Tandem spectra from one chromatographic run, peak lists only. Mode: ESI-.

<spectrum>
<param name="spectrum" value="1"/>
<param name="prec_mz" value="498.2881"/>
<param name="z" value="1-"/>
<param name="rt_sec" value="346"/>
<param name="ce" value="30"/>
<ions>
<p mz="498.2877" ab="100"/>
<p mz="197.2428" ab="2"/>
<p mz="304.2134" ab="1"/>
<p mz="401.6577" ab="1"/>
<p mz="311.1015" ab="1"/>
<p mz="409.3049" ab="1"/>
<p mz="284.7534" ab="1"/>
<p mz="351.2684" ab="1"/>
<p mz="90.9352" ab="1"/>
</ions>
</spectrum>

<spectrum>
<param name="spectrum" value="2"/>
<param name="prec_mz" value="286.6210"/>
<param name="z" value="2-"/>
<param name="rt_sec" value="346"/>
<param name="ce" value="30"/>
<ions>
<p mz="286.6210" ab="100"/>
<p mz="96.9586" ab="12"/>
<p mz="476.2829" ab="5"/>
<p mz="207.9197" ab="1"/>
<p mz="209.0376" ab="1"/>
<p mz="79.1688" ab="1"/>
<p mz="174.1976" ab="1"/>
<p mz="116.2340" ab="1"/>
<p mz="50.8784" ab="1"/>
<p mz="150.0956" ab="1"/>
<p mz="516.3200" ab="1"/>
<p mz="90.0103" ab="1"/>
</ions>
</spectrum>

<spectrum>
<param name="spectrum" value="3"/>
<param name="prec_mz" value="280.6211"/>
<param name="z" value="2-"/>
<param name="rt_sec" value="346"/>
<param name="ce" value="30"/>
<ions>
<p mz="280.6209" ab="100"/>
<p mz="96.9585" ab="16"/>
<p mz="464.2816" ab="7"/>
<p mz="267.4499" ab="1"/>
<p mz="70.1578" ab="1"/>
<p mz="96.8089" ab="1"/>
<p mz="138.3741" ab="1"/>
<p mz="209.7083" ab="1"/>
<p mz="99.5990" ab="1"/>
<p mz="70.1538" ab="1"/>
<p mz="178.3734" ab="1"/>
<p mz="59.4834" ab="1"/>
<p mz="110.1207" ab="1"/>
<p mz="154.3207" ab="1"/>
<p mz="175.8402" ab="1"/>
</ions>
</spectrum>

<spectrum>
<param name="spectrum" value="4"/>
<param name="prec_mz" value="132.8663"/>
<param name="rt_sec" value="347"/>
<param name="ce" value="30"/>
<ions>
<p mz="132.8662" ab="100"/>
<p mz="85.8821" ab="1"/>
<p mz="61.9232" ab="1"/>
</ions>
</spectrum>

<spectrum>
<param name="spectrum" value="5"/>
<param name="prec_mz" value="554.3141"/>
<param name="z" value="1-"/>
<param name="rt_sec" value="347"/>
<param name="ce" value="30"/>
<ions>
<p mz="554.3146" ab="100"/>
<p mz="320.6839" ab="8"/>
<p mz="97.9970" ab="7"/>
<p mz="227.1763" ab="7"/>
<p mz="445.4062" ab="7"/>
<p mz="123.0189" ab="6"/>
</ions>
</spectrum>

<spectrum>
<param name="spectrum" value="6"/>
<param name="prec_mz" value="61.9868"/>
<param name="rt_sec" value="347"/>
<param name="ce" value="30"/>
<ions>
<p mz="61.9868" ab="100"/>
</ions>
</spectrum>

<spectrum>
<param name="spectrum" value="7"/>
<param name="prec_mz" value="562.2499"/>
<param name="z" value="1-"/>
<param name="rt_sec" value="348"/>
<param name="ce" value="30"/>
<ions>
<p mz="482.2929" ab="100"/>
<p mz="53.5874" ab="3"/>
</ions>
</spectrum>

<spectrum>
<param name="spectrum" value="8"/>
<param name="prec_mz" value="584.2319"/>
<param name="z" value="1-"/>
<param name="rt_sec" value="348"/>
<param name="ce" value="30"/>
<ions>
<p mz="584.2310" ab="100"/>
<p mz="464.2828" ab="23"/>
<p mz="96.9585" ab="19"/>
<p mz="64.9140" ab="3"/>
<p mz="531.7751" ab="1"/>
<p mz="437.9988" ab="1"/>
</ions>
</spectrum>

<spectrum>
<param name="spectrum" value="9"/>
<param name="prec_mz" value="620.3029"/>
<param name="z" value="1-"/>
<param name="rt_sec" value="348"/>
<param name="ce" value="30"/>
<ions>
<p mz="482.2929" ab="100"/>
<p mz="562.2477" ab="6"/>
</ions>
</spectrum>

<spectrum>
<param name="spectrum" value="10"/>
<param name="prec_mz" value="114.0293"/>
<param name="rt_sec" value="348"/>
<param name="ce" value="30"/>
<ions>
<p mz="114.0296" ab="100"/>
<p mz="71.0236" ab="27"/>
<p mz="110.2363" ab="12"/>
<p mz="59.4473" ab="12"/>
<p mz="106.0292" ab="12"/>
<p mz="93.6042" ab="11"/>
<p mz="88.2684" ab="11"/>
<p mz="104.4542" ab="11"/>
<p mz="52.8584" ab="10"/>
</ions>
</spectrum>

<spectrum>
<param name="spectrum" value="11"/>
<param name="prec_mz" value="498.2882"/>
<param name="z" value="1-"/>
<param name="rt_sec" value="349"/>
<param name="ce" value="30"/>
<ions>
<p mz="498.2877" ab="100"/>
<p mz="304.2081" ab="1"/>
<p mz="377.0509" ab="1"/>
<p mz="117.8861" ab="1"/>
<p mz="158.8664" ab="1"/>
<p mz="169.0292" ab="1"/>
</ions>
</spectrum>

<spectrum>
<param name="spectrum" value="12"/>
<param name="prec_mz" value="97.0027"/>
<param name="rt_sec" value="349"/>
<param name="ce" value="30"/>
<ions>
<p mz="97.0029" ab="100"/>
<p mz="78.9576" ab="62"/>
<p mz="73.3484" ab="16"/>
</ions>
</spectrum>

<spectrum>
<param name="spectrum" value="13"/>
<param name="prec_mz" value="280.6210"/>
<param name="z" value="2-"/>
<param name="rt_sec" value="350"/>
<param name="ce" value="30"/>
<ions>
<p mz="280.6209" ab="100"/>
<p mz="96.9585" ab="10"/>
<p mz="464.2821" ab="5"/>
<p mz="70.1534" ab="1"/>
<p mz="70.1580" ab="1"/>
</ions>
</spectrum>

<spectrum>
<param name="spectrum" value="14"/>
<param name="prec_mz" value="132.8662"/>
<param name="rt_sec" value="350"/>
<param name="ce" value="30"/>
<ions>
<p mz="132.8662" ab="100"/>
<p mz="126.9106" ab="1"/>
<p mz="52.9055" ab="1"/>
</ions>
</spectrum>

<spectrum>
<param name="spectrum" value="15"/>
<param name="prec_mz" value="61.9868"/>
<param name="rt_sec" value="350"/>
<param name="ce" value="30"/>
<ions>
<p mz="61.9868" ab="100"/>
</ions>
</spectrum>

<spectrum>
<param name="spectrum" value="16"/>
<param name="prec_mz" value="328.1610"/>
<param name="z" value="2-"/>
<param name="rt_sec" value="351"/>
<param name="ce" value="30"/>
<ions>
<p mz="328.1609" ab="100"/>
<p mz="96.9583" ab="34"/>
<p mz="75.0070" ab="33"/>
<p mz="481.2986" ab="31"/>
<p mz="85.0278" ab="18"/>
<p mz="198.8978" ab="8"/>
<p mz="581.3167" ab="5"/>
<p mz="113.0227" ab="4"/>
<p mz="501.3863" ab="3"/>
<p mz="165.2029" ab="3"/>
<p mz="285.8387" ab="3"/>
<p mz="198.8788" ab="3"/>
<p mz="239.5698" ab="3"/>
<p mz="87.0074" ab="3"/>
<p mz="81.8266" ab="2"/>
<p mz="59.7497" ab="2"/>
<p mz="84.2134" ab="2"/>
<p mz="52.4746" ab="2"/>
</ions>
</spectrum>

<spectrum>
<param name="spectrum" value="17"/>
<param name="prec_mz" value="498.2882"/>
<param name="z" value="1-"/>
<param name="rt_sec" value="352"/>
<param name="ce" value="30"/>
<ions>
<p mz="498.2878" ab="100"/>
<p mz="197.2443" ab="4"/>
<p mz="197.2661" ab="3"/>
<p mz="55.3647" ab="2"/>
<p mz="304.2013" ab="2"/>
<p mz="68.5833" ab="1"/>
<p mz="233.6181" ab="1"/>
</ions>
</spectrum>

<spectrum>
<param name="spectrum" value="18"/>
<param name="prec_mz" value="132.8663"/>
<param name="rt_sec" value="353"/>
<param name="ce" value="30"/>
<ions>
<p mz="132.8663" ab="100"/>
</ions>
</spectrum>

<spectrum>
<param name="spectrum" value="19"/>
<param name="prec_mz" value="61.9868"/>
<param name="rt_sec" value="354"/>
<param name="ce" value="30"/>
<ions>
<p mz="61.9868" ab="100"/>
</ions>
</spectrum>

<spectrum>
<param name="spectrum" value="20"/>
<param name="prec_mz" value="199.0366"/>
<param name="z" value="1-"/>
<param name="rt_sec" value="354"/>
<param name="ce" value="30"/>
<ions>
<p mz="187.1123" ab="100"/>
<p mz="75.9884" ab="97"/>
<p mz="65.9005" ab="94"/>
</ions>
</spectrum>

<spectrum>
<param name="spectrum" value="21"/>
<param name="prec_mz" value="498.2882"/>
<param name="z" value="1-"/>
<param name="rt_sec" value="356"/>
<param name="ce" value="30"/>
<ions>
<p mz="498.2875" ab="100"/>
<p mz="197.2492" ab="9"/>
<p mz="429.8576" ab="1"/>
<p mz="304.1960" ab="1"/>
<p mz="425.2331" ab="1"/>
<p mz="100.9979" ab="1"/>
<p mz="252.9274" ab="1"/>
<p mz="273.8206" ab="1"/>
<p mz="102.9672" ab="1"/>
</ions>
</spectrum>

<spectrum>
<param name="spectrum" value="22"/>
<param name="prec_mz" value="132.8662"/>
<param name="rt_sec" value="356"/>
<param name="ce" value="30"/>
<ions>
<p mz="132.8662" ab="100"/>
<p mz="81.0279" ab="1"/>
</ions>
</spectrum>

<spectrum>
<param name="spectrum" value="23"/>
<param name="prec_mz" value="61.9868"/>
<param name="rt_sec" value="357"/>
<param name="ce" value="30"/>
<ions>
<p mz="61.9868" ab="100"/>
</ions>
</spectrum>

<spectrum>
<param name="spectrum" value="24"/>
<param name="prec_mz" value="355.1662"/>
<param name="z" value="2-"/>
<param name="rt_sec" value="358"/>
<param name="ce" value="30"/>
<ions>
<p mz="267.1505" ab="100"/>
<p mz="535.3081" ab="89"/>
<p mz="113.0229" ab="50"/>
<p mz="85.0282" ab="23"/>
<p mz="59.0124" ab="17"/>
<p mz="99.0075" ab="9"/>
<p mz="71.0125" ab="8"/>
<p mz="95.0124" ab="8"/>
<p mz="293.1846" ab="6"/>
<p mz="335.1149" ab="5"/>
<p mz="267.6523" ab="5"/>
<p mz="175.0234" ab="5"/>
<p mz="120.0694" ab="4"/>
<p mz="641.7192" ab="4"/>
<p mz="214.2268" ab="4"/>
<p mz="283.8104" ab="4"/>
<p mz="127.7148" ab="4"/>
<p mz="205.3863" ab="4"/>
<p mz="109.8664" ab="4"/>
<p mz="111.1604" ab="4"/>
<p mz="51.7285" ab="4"/>
</ions>
</spectrum>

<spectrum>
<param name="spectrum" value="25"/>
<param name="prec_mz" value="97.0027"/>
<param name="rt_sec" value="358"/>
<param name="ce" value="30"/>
<ions>
<p mz="97.0028" ab="100"/>
<p mz="78.9575" ab="32"/>
<p mz="74.0859" ab="25"/>
<p mz="64.9422" ab="23"/>
</ions>
</spectrum>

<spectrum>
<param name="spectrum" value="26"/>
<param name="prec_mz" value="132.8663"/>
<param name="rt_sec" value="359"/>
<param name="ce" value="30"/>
<ions>
<p mz="132.8662" ab="100"/>
<p mz="68.6800" ab="1"/>
</ions>
</spectrum>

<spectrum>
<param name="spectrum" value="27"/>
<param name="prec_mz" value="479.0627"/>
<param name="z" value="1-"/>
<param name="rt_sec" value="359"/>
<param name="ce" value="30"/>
<ions>
<p mz="185.0300" ab="100"/>
<p mz="142.0244" ab="73"/>
<p mz="140.0084" ab="46"/>
<p mz="204.9961" ab="30"/>
<p mz="250.0182" ab="23"/>
<p mz="97.0028" ab="19"/>
<p mz="228.0363" ab="6"/>
<p mz="114.0289" ab="5"/>
<p mz="408.4917" ab="5"/>
<p mz="183.0148" ab="5"/>
<p mz="314.7346" ab="4"/>
</ions>
</spectrum>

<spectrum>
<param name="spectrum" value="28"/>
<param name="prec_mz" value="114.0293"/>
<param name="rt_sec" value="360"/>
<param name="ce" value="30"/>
<ions>
<p mz="65.4827" ab="100"/>
<p mz="71.8476" ab="97"/>
<p mz="99.4639" ab="93"/>
</ions>
</spectrum>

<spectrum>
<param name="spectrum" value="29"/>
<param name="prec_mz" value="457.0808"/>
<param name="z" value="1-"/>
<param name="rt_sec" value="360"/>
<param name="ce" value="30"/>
<ions>
<p mz="185.0304" ab="100"/>
<p mz="142.0240" ab="31"/>
<p mz="440.4043" ab="18"/>
<p mz="140.0095" ab="16"/>
</ions>
</spectrum>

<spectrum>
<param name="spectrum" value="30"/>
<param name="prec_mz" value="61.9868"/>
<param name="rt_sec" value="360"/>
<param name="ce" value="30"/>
<ions>
<p mz="61.9868" ab="100"/>
</ions>
</spectrum>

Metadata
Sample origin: Homo sapiens
Instrument: Thermo Q Exactive Plus Orbitrap
Time: time point 20
Material: jejunum lumen supernatant
Method: HILIC, negative mode
Run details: factor: Time point 20
Title: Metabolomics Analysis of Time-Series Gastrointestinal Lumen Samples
